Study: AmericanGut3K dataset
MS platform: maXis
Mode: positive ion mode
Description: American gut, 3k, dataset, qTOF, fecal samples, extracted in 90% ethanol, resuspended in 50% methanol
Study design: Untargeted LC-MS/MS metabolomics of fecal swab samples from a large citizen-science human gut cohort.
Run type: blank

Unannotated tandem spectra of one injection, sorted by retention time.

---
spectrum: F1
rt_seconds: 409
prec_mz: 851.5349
peak_mz: [851.5380, 805.5507, 808.4424, 140.9583, 747.4842, 831.4585, 133.0820, 729.9089, 80.9489, 422.6878, 486.3163, 805.4962, 805.9114, 145.1038, 179.1754, 226.8509, 790.9041, 359.2651, 519.2766, 849.4709, 87.0447, 689.4385, 848.5067, 847.5963, 437.1967, 660.9128, 283.2655, 473.2709]
intensity: [100, 10, 10, 7, 7, 7, 6, 6, 6, 6, 6, 6, 6, 5, 5, 5, 5, 5, 5, 5, 4, 4, 4, 4, 4, 4, 4, 4]

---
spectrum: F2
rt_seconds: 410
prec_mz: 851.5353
peak_mz: [851.5375, 805.5197, 87.0462, 847.5822, 283.2619, 523.4600, 760.9265, 330.1595, 562.5017, 297.1038, 755.1763, 373.9436, 598.9423, 182.1044, 848.6144, 194.1099, 515.6207, 153.0894, 490.9329, 579.0414, 691.4284, 807.4879, 281.1635, 171.1015, 258.1176, 828.9244, 216.0953, 810.7154]
intensity: [100, 12, 12, 12, 10, 8, 8, 7, 7, 6, 6, 6, 6, 6, 6, 6, 6, 5, 5, 5, 5, 5, 5, 5, 5, 5, 4, 4]

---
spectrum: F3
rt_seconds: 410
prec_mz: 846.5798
peak_mz: [846.5822, 805.5214, 138.0577, 159.1180, 473.1465, 785.1018, 523.3763, 623.2847, 564.6825, 87.0401, 565.0839, 118.9694, 843.9765, 203.1116, 457.3459, 628.8649, 186.1420, 367.0398, 118.0764, 165.0128, 315.1797, 326.2359, 359.1996, 543.1494, 563.1675, 806.5428]
intensity: [100, 32, 27, 24, 22, 22, 21, 21, 19, 19, 17, 16, 16, 15, 15, 15, 14, 14, 13, 13, 13, 12, 12, 12, 12, 12]

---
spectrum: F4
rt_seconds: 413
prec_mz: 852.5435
peak_mz: [805.5172, 131.9866, 236.1271, 848.6408, 519.2277, 814.4592, 850.6566, 218.1636, 472.2664, 225.0955, 466.8599, 799.0868, 163.9785, 168.0704, 495.2314, 747.4802, 748.4909, 284.2614, 603.1419, 305.9441, 716.5217, 735.4531]
intensity: [100, 75, 56, 51, 48, 46, 46, 44, 43, 39, 39, 39, 36, 34, 34, 34, 31, 29, 29, 28, 28, 26]

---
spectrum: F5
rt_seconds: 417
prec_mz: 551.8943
peak_mz: [186.1412, 217.0242, 81.0294, 166.1561, 215.1467, 149.1029, 234.9048, 152.1036, 273.1884, 175.1272, 249.8438, 469.0814, 445.7208]
intensity: [100, 98, 80, 66, 66, 61, 59, 56, 54, 44, 44, 44, 39]

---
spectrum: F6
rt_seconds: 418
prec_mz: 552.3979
peak_mz: [166.0959, 216.1472, 543.8721, 544.3848, 175.1285, 99.0826, 117.0917, 196.9727, 221.0705, 392.9705, 175.0978, 485.8467, 215.1443, 326.7590, 449.7521, 455.2186, 438.2340, 406.9815, 451.3101]
intensity: [100, 100, 100, 97, 93, 87, 83, 83, 83, 83, 70, 70, 67, 67, 67, 67, 60, 57, 53]

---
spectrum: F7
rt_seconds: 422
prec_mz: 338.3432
peak_mz: [338.3461, 321.3027, 80.9511, 209.1188, 156.1394, 83.0882, 123.1156, 149.1338, 215.0731, 100.0769, 142.1209, 225.2281, 255.2550, 126.0986, 137.1314, 212.2391, 139.1082, 171.1386, 93.0681, 297.2900, 117.0938, 128.1062, 227.2188, 241.0087, 296.2900]
intensity: [100, 14, 14, 11, 9, 9, 9, 9, 8, 8, 8, 8, 8, 7, 7, 7, 7, 7, 7, 7, 6, 6, 6, 5, 5]

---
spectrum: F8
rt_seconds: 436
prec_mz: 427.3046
peak_mz: [427.3058, 325.2134, 335.2924, 381.2851, 425.2907, 202.1539]
intensity: [100, 9, 5, 5, 5, 4]

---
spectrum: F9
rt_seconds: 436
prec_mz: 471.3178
peak_mz: [468.3542, 469.3137, 313.2758, 258.8449, 367.1773, 292.2502, 433.1117, 457.0513, 386.8204, 363.1790, 284.8122, 468.4145]
intensity: [100, 100, 84, 78, 70, 68, 68, 68, 62, 59, 57, 43]

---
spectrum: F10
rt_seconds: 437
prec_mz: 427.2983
peak_mz: [427.3016, 311.3044, 325.1526, 117.0846, 416.2805, 425.2844, 221.8875, 301.1475]
intensity: [100, 8, 8, 7, 7, 5, 5, 5]

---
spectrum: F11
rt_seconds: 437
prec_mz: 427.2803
peak_mz: [425.2975, 386.7549, 172.0352, 284.8206, 101.0598, 336.0269]
intensity: [100, 53, 34, 34, 30, 27]

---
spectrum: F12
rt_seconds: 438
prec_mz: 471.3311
peak_mz: [471.3270, 417.9471, 201.8856, 162.9068, 414.9968, 468.6985, 284.8124, 469.3387, 262.8273, 468.2720, 246.1068, 469.3145, 429.1651, 469.1916]
intensity: [100, 13, 10, 9, 8, 7, 7, 7, 6, 6, 5, 5, 4, 4]
